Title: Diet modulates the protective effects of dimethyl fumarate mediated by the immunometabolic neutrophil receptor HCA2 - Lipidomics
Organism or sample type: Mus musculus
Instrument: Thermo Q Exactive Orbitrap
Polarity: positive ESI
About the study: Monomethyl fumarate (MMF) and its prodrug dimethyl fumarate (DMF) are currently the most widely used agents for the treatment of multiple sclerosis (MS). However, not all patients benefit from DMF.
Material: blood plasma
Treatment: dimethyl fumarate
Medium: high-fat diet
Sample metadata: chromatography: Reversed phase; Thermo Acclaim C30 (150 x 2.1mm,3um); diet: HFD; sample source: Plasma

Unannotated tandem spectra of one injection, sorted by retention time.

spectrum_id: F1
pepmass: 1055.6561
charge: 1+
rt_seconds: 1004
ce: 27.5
ions:
  - [654.6200, 100]
  - [778.6121, 100]
  - [91.9502, 65]
  - [837.6783, 49]
  - [86.0965, 20]
  - [146.9825, 16]
  - [705.5660, 14]
  - [342.0897, 13]
  - [537.4662, 13]
  - [188.1757, 13]

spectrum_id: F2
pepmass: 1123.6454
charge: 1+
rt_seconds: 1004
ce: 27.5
ions:
  - [654.6170, 100]
  - [778.6118, 68]
  - [91.9517, 50]
  - [837.6757, 34]
  - [86.0965, 15]
  - [856.4017, 14]
  - [146.9820, 14]
  - [842.1691, 12]
  - [802.8654, 11]
  - [568.5093, 10]

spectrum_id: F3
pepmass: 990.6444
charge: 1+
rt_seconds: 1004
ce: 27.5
ions:
  - [91.9520, 100]
  - [654.6217, 91]
  - [778.6060, 62]
  - [854.5941, 51]
  - [86.0968, 32]
  - [91.9471, 21]
  - [472.2339, 20]
  - [263.2941, 20]
  - [222.0427, 19]
  - [263.9916, 18]

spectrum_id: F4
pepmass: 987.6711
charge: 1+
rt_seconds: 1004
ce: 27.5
ions:
  - [654.6190, 100]
  - [778.6102, 74]
  - [91.9513, 48]
  - [86.0968, 22]
  - [837.6837, 17]
  - [146.9821, 14]
  - [247.8677, 9]
  - [247.9315, 9]

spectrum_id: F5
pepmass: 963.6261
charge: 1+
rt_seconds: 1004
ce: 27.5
ions:
  - [654.6169, 100]
  - [778.6083, 80]
  - [184.0746, 52]
  - [91.9490, 36]
  - [837.6748, 21]
  - [91.9551, 21]
  - [86.0968, 17]
  - [146.9822, 17]
  - [566.3510, 13]
  - [233.1844, 12]

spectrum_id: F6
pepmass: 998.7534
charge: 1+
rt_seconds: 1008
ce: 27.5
ions:
  - [361.2744, 100]
  - [219.1749, 82]
  - [420.3261, 52]
  - [675.5059, 45]
  - [743.6656, 44]
  - [116.0480, 39]
  - [109.1014, 36]
  - [91.9516, 32]
  - [82.0092, 32]

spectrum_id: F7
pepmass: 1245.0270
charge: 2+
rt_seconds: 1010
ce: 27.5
ions:
  - [778.6119, 100]
  - [654.6197, 77]
  - [837.6822, 72]
  - [779.6183, 22]
  - [655.6246, 16]
  - [838.6956, 13]
  - [2474.2625, 9]
  - [2279.2842, 8]
  - [778.7494, 8]
  - [1360.3038, 7]

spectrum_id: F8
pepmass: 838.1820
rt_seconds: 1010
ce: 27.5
ions:
  - [654.6183, 100]
  - [86.0967, 35]
  - [146.9822, 33]
  - [778.6114, 31]
  - [655.6216, 21]
  - [779.6105, 6]
  - [614.6240, 5]
  - [91.9485, 4]
  - [91.9543, 4]

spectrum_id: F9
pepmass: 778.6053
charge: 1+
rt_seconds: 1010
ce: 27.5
ions:
  - [654.6168, 100]
  - [91.9544, 68]
  - [91.9480, 52]
  - [146.9821, 35]
  - [266.8834, 20]
  - [401.2214, 16]
  - [336.7324, 15]

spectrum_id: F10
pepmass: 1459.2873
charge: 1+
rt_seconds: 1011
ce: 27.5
ions:
  - [655.6210, 100]
  - [779.6082, 85]
  - [654.6165, 81]
  - [778.6066, 71]
  - [837.6865, 47]
  - [864.9427, 35]
  - [626.2777, 32]
  - [905.5840, 31]
  - [704.9251, 30]
  - [956.2556, 30]

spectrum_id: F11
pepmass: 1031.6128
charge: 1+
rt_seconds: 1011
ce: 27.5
ions:
  - [778.6109, 100]
  - [654.6148, 94]
  - [91.9491, 81]
  - [837.6861, 61]
  - [86.0966, 32]
  - [91.9554, 32]
  - [671.6427, 21]
  - [88.1004, 21]
  - [146.9834, 21]
  - [138.1037, 17]

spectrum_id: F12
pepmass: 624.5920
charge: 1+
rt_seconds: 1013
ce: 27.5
ions:
  - [91.9510, 100]
  - [64.6508, 40]
  - [226.3515, 37]
  - [311.8225, 34]
  - [197.4186, 31]
  - [95.6273, 31]
  - [146.0364, 29]

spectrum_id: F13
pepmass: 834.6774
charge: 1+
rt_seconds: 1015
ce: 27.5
ions:
  - [834.6825, 100]
  - [92.7429, 5]
  - [91.9508, 2]
  - [92.7363, 1]
  - [184.0747, 1]

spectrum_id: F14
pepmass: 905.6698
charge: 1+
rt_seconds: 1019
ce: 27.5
ions:
  - [654.6176, 100]
  - [778.6107, 71]
  - [86.0967, 26]
  - [184.0739, 21]
  - [146.9818, 15]
  - [837.6913, 13]
  - [91.9493, 5]
  - [778.4715, 5]
  - [822.0211, 3]
  - [582.9957, 3]

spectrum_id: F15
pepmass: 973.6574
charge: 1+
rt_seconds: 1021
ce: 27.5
ions:
  - [654.6170, 100]
  - [778.6092, 74]
  - [91.9533, 38]
  - [837.6758, 19]
  - [86.0968, 19]
  - [146.9825, 16]
  - [404.1743, 10]
  - [382.2861, 10]
  - [117.0451, 10]
  - [492.1751, 9]

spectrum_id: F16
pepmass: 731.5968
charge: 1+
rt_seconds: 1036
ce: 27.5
ions:
  - [731.5908, 100]
  - [91.9539, 65]
  - [284.9305, 23]
  - [78.8882, 20]

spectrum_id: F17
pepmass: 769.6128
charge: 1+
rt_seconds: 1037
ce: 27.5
ions:
  - [769.6161, 100]
  - [91.9506, 45]
  - [519.5123, 13]
  - [67.0801, 11]

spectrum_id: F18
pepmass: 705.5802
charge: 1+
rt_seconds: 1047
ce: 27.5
ions:
  - [705.5807, 100]
  - [91.9502, 50]
  - [362.7990, 15]
  - [276.2679, 15]
  - [190.1162, 13]
  - [98.0476, 13]
  - [181.2338, 11]
  - [115.1075, 11]
  - [52.9217, 9]

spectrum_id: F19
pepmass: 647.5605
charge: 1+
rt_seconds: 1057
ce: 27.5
ions:
  - [647.5554, 100]
  - [91.9543, 31]
  - [91.9484, 27]
  - [457.4505, 19]
  - [339.3102, 18]
  - [271.0497, 16]
  - [217.2563, 15]
  - [178.1070, 15]
  - [57.0706, 14]
  - [59.0866, 12]

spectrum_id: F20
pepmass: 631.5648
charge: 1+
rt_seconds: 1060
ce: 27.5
ions:
  - [631.5671, 100]
  - [91.9489, 16]
  - [91.9538, 15]
  - [192.8603, 9]
  - [598.1804, 9]
  - [478.2783, 9]
  - [290.9338, 8]
  - [296.0532, 7]
  - [120.0973, 7]

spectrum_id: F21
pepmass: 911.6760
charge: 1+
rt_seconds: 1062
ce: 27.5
ions:
  - [289.1780, 100]
  - [911.6770, 67]
  - [91.9526, 40]
  - [607.4343, 30]
  - [631.4406, 14]
  - [630.9301, 12]
  - [138.8342, 10]
  - [628.3968, 10]
  - [65.9809, 8]

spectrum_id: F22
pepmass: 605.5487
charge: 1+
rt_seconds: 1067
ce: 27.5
ions:
  - [605.5472, 100]
  - [91.9517, 17]
  - [123.9784, 5]
  - [376.2398, 5]
  - [202.0205, 5]
  - [315.0832, 5]
  - [93.0368, 4]

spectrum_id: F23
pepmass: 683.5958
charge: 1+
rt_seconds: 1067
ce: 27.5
ions:
  - [683.5947, 100]
  - [91.9539, 22]
  - [362.8853, 10]
  - [207.1788, 9]
  - [221.1843, 9]
  - [467.2885, 9]
  - [534.1801, 9]
  - [60.0449, 8]
  - [89.0919, 7]

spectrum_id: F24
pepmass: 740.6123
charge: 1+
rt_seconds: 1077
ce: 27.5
ions:
  - [672.6268, 100]
  - [740.6195, 44]
  - [588.6052, 28]
  - [448.1680, 26]
  - [205.8027, 26]
  - [171.0733, 24]
  - [340.6888, 24]
  - [273.7672, 22]
  - [57.9160, 22]
  - [89.0614, 21]

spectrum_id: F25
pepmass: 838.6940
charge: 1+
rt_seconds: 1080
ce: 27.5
ions:
  - [91.9538, 100]
  - [81.0703, 88]
  - [95.0859, 82]
  - [91.9475, 64]
  - [337.2738, 61]
  - [71.0858, 58]
  - [85.1018, 54]
  - [67.0546, 49]
  - [184.0750, 41]
  - [464.0054, 39]

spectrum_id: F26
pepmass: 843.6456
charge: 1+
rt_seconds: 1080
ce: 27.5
ions:
  - [184.0741, 100]
  - [843.6424, 23]
  - [91.9496, 18]
  - [539.4013, 10]
  - [344.8553, 7]
  - [250.1756, 6]
  - [143.8905, 5]

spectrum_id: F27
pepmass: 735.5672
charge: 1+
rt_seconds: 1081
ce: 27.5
ions:
  - [735.5696, 100]
  - [367.2250, 94]
  - [349.2136, 92]
  - [91.9548, 55]
  - [91.9491, 45]
  - [317.1610, 27]
  - [355.3659, 26]
  - [64.0286, 21]

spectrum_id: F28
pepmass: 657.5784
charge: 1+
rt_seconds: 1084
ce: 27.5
ions:
  - [657.5809, 100]
  - [73.0643, 5]
  - [91.9532, 5]
  - [73.0606, 2]
  - [91.9479, 2]
  - [502.3593, 2]
  - [625.3846, 2]
  - [51.0062, 1]

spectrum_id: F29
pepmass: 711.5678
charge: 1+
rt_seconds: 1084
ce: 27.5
ions:
  - [711.5703, 100]
  - [325.2145, 71]
  - [327.2312, 60]
  - [343.2258, 59]
  - [91.9503, 29]
  - [463.3489, 8]
  - [349.9257, 8]
  - [68.0189, 6]
  - [64.9500, 6]
  - [91.9559, 6]

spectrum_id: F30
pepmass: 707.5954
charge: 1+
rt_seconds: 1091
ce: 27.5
ions:
  - [707.5960, 100]
  - [91.9501, 34]
  - [591.4876, 12]
  - [203.1633, 11]
  - [57.8897, 7]
